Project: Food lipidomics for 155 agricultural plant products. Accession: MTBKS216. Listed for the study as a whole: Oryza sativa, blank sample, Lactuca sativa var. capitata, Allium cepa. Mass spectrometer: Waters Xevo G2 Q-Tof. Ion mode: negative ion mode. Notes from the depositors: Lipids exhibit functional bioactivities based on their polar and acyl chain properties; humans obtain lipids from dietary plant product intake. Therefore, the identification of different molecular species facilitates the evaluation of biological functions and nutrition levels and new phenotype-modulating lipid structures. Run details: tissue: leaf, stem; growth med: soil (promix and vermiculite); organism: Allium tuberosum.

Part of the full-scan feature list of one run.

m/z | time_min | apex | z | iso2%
1447.947 | 8.41 | 3.1e2 | - | -
124.048 | 8.41 | 3.0e2 | - | -
133.039 | 8.41 | 2.6e2 | - | -
870.636 | 8.42 | 2.4e2 | - | -
670.464 | 8.42 | 3.2e2 | - | -
110.038 | 8.42 | 2.6e2 | - | -
187.943 | 8.42 | 2.0e2 | - | -
698.491 | 8.43 | 2.2e2 | - | -
672.462 | 8.43 | 4.5e2 | - | -
938.530 | 8.43 | 3.5e2 | - | -
144.881 | 8.44 | 5.0e2 | - | -
123.058 | 8.44 | 2.3e2 | - | -
197.809 | 8.46 | 6.8e2 | - | -
255.825 | 8.46 | 3.1e2 | - | -
696.472 | 8.46 | 3.1e2 | - | -
107.020 | 8.46 | 2.4e2 | - | -
136.049 | 8.47 | 2.2e2 | - | -
322.714 | 8.48 | 5.1e2 | - | -
693.461 | 8.48 | 3.3e2 | - | -
142.882 | 8.48 | 4.6e2 | - | -
187.941 | 8.49 | 2.7e2 | - | -
219.843 | 8.50 | 6.1e2 | - | -
802.574 | 8.50 | 2.8e2 | - | -
106.039 | 8.50 | 2.4e2 | - | -
693.447 | 8.50 | 3.7e2 | - | -
199.807 | 8.50 | 3.7e2 | - | -
146.879 | 8.50 | 2.4e2 | - | -
101.934 | 8.51 | 3.0e2 | - | -
148.051 | 8.52 | 2.1e2 | - | -
320.717 | 8.52 | 3.9e2 | - | -
842.588 | 8.52 | 2.7e2 | - | -
670.460 | 8.54 | 4.9e2 | - | -
673.475 | 8.54 | 2.7e2 | - | -
159.978 | 8.54 | 2.2e2 | - | -
257.822 | 8.55 | 2.6e2 | - | -
691.432 | 8.55 | 2.5e2 | - | -
695.468 | 8.56 | 7.3e2 | - | -
693.433 | 8.56 | 5.2e2 | - | -
195.812 | 8.56 | 5.1e2 | - | -
189.861 | 8.56 | 3.4e2 | - | -
255.826 | 8.57 | 3.4e2 | - | -
124.052 | 8.57 | 3.3e2 | - | -
870.617 | 8.57 | 3.3e2 | - | -
938.532 | 8.58 | 2.8e2 | - | -
322.717 | 8.58 | 3.0e2 | - | -
197.808 | 8.60 | 6.8e2 | - | -
219.844 | 8.60 | 3.8e2 | - | -
101.934 | 8.60 | 3.2e2 | - | -
157.930 | 8.60 | 2.7e2 | - | -
870.636 | 8.60 | 2.6e2 | - | -
219.848 | 8.61 | 7.1e2 | - | -
937.537 | 8.61 | 6.2e2 | - | -
696.458 | 8.61 | 3.7e2 | - | -
146.877 | 8.61 | 3.4e2 | - | -
139.007 | 8.61 | 2.9e2 | - | -
195.810 | 8.62 | 5.9e2 | - | -
124.048 | 8.62 | 4.4e2 | - | -
106.040 | 8.62 | 2.2e2 | - | -
320.722 | 8.63 | 6.2e2 | - | -
144.882 | 8.63 | 6.1e2 | - | -
199.804 | 8.64 | 5.4e2 | - | -
127.052 | 8.65 | 3.0e2 | - | -
146.878 | 8.65 | 2.7e2 | - | -
159.974 | 8.65 | 3.9e2 | - | -
102.931 | 8.66 | 2.8e2 | - | -
769.414 | 8.68 | 2.2e2 | - | -
672.476 | 8.68 | 5.1e2 | - | -
142.883 | 8.68 | 3.8e2 | - | -
182.835 | 8.68 | 2.7e2 | - | -
952.520 | 8.69 | 7.6e2 | - | -
697.481 | 8.69 | 4.7e2 | - | -
692.432 | 8.69 | 3.0e2 | - | -
197.802 | 8.69 | 5.6e2 | - | -
947.776 | 8.70 | 3.2e2 | - | -
669.444 | 8.70 | 6.5e2 | - | -
695.478 | 8.70 | 8.2e2 | - | -
221.843 | 8.70 | 3.5e2 | - | -
694.452 | 8.70 | 2.6e2 | - | -
144.881 | 8.71 | 7.3e2 | - | -
673.471 | 8.71 | 2.5e2 | - | -
691.432 | 8.71 | 2.4e2 | - | -
870.620 | 8.71 | 3.5e2 | - | -
123.055 | 8.71 | 2.4e2 | - | -
947.761 | 8.71 | 2.0e2 | - | -
696.465 | 8.72 | 3.3e2 | - | -
939.541 | 8.72 | 2.5e2 | - | -
697.485 | 8.73 | 2.8e2 | - | -
693.448 | 8.73 | 3.7e2 | - | -
320.721 | 8.73 | 3.3e2 | - | -
946.770 | 8.74 | 4.6e2 | - | -
169.872 | 8.74 | 2.0e2 | - | -
1046.875 | 8.75 | 5.6e2 | - | -
1045.897 | 8.75 | 5.4e2 | - | -
691.442 | 8.75 | 4.5e2 | - | -
199.806 | 8.75 | 3.9e2 | - | -
174.954 | 8.75 | 3.8e2 | - | -
139.051 | 8.75 | 2.0e2 | - | -
947.792 | 8.76 | 6.3e2 | - | -
696.474 | 8.76 | 5.8e2 | - | -
672.473 | 8.76 | 4.4e2 | - | -
947.775 | 8.77 | 3.5e2 | - | -
101.932 | 8.77 | 3.1e2 | - | -
937.553 | 8.78 | 4.0e2 | - | -
322.719 | 8.78 | 3.2e2 | - | -
1045.866 | 8.78 | 2.8e2 | - | -
1003.831 | 8.78 | 2.1e2 | - | -
946.785 | 8.78 | 5.8e2 | - | -
142.885 | 8.78 | 4.5e2 | - | -
670.451 | 8.78 | 3.9e2 | - | -
110.039 | 8.79 | 2.3e2 | - | -
808.779 | 8.80 | 4.1e2 | 1 | -
673.470 | 8.80 | 2.3e2 | - | -
952.505 | 8.80 | 2.2e2 | - | -
263.889 | 8.80 | 2.1e2 | - | -
106.042 | 8.81 | 3.0e2 | - | -
670.465 | 8.81 | 2.8e2 | - | -
947.784 | 8.81 | 2.2e2 | - | -
948.798 | 8.81 | 4.9e2 | - | -
199.807 | 8.82 | 2.7e2 | - | -
809.791 | 8.82 | 5.2e2 | - | -
697.479 | 8.82 | 3.9e2 | - | -
138.024 | 8.83 | 2.5e2 | - | -
320.718 | 8.83 | 3.1e2 | - | -
124.052 | 8.83 | 2.9e2 | - | -
142.882 | 8.83 | 4.6e2 | - | -
150.067 | 8.83 | 2.9e2 | - | -
673.484 | 8.83 | 2.8e2 | - | -
485.286 | 8.83 | 2.5e2 | - | -
938.534 | 8.84 | 3.8e2 | - | -
952.514 | 8.84 | 2.0e2 | - | -
691.442 | 8.85 | 3.0e2 | - | -
670.467 | 8.86 | 3.3e2 | - | -
125.035 | 8.86 | 4.0e2 | - | -
856.607 | 8.86 | 3.6e2 | - | -
870.627 | 8.86 | 3.3e2 | - | -
221.846 | 8.86 | 3.0e2 | - | -
134.036 | 8.86 | 2.0e2 | - | -
320.713 | 8.87 | 5.1e2 | - | -
144.879 | 8.87 | 3.5e2 | - | -
197.809 | 8.88 | 5.2e2 | - | -
697.484 | 8.88 | 3.0e2 | - | -
322.717 | 8.88 | 3.2e2 | - | -
698.469 | 8.88 | 2.6e2 | - | -
318.716 | 8.88 | 2.3e2 | - | -
123.057 | 8.89 | 4.0e2 | - | -
320.720 | 8.90 | 4.4e2 | - | -
939.536 | 8.90 | 2.2e2 | - | -
159.980 | 8.90 | 7.4e2 | - | -
199.807 | 8.90 | 5.1e2 | - | -
146.964 | 8.90 | 2.5e2 | - | -
257.822 | 8.90 | 2.0e2 | - | -
937.522 | 8.91 | 4.2e2 | - | -
221.842 | 8.91 | 2.7e2 | - | -
120.055 | 8.92 | 3.3e2 | - | -
826.550 | 8.93 | 2.9e2 | - | -
938.550 | 8.93 | 3.9e2 | - | -
123.061 | 8.93 | 2.6e2 | - | -
195.812 | 8.94 | 5.4e2 | - | -
693.454 | 8.94 | 4.2e2 | - | -
729.430 | 8.94 | 2.3e2 | - | -
952.511 | 8.94 | 2.3e2 | - | -
288.754 | 8.94 | 2.2e2 | - | -
124.054 | 8.95 | 2.8e2 | - | -
320.715 | 8.95 | 5.3e2 | - | -
318.717 | 8.95 | 2.4e2 | - | -
691.435 | 8.95 | 2.2e2 | - | -
673.472 | 8.96 | 3.0e2 | - | -
670.442 | 8.96 | 3.2e2 | - | -
951.535 | 8.98 | 2.6e2 | - | -
197.811 | 8.98 | 6.5e2 | - | -
694.450 | 8.98 | 2.8e2 | - | -
219.849 | 8.99 | 4.5e2 | - | -
320.719 | 8.99 | 4.0e2 | - | -
430.627 | 8.99 | 2.6e2 | - | -
125.039 | 8.99 | 3.8e2 | - | -
187.942 | 9.00 | 2.9e2 | - | -
670.452 | 9.00 | 3.3e2 | - | -
952.538 | 9.00 | 3.0e2 | - | -
951.515 | 9.00 | 2.7e2 | - | -
219.845 | 9.00 | 3.6e2 | - | -
322.715 | 9.01 | 3.6e2 | - | -
134.038 | 9.01 | 3.9e2 | - | -
261.894 | 9.02 | 3.9e2 | - | -
939.534 | 9.02 | 2.4e2 | - | -
142.882 | 9.03 | 2.4e2 | - | -
219.849 | 9.03 | 4.1e2 | - | -
169.874 | 9.03 | 2.2e2 | - | -
693.435 | 9.04 | 5.7e2 | - | -
952.517 | 9.04 | 2.3e2 | - | -
182.839 | 9.04 | 2.0e2 | - | -
691.429 | 9.05 | 3.0e2 | - | -
696.469 | 9.05 | 4.6e2 | - | -
144.880 | 9.05 | 5.2e2 | - | -
146.879 | 9.05 | 2.3e2 | - | -
112.999 | 9.05 | 2.0e2 | - | -
669.452 | 9.06 | 7.7e2 | - | -
138.022 | 9.06 | 5.0e2 | - | -
673.487 | 9.06 | 2.8e2 | - | -
693.446 | 9.06 | 6.3e2 | - | -
938.540 | 9.06 | 4.6e2 | 1 | -
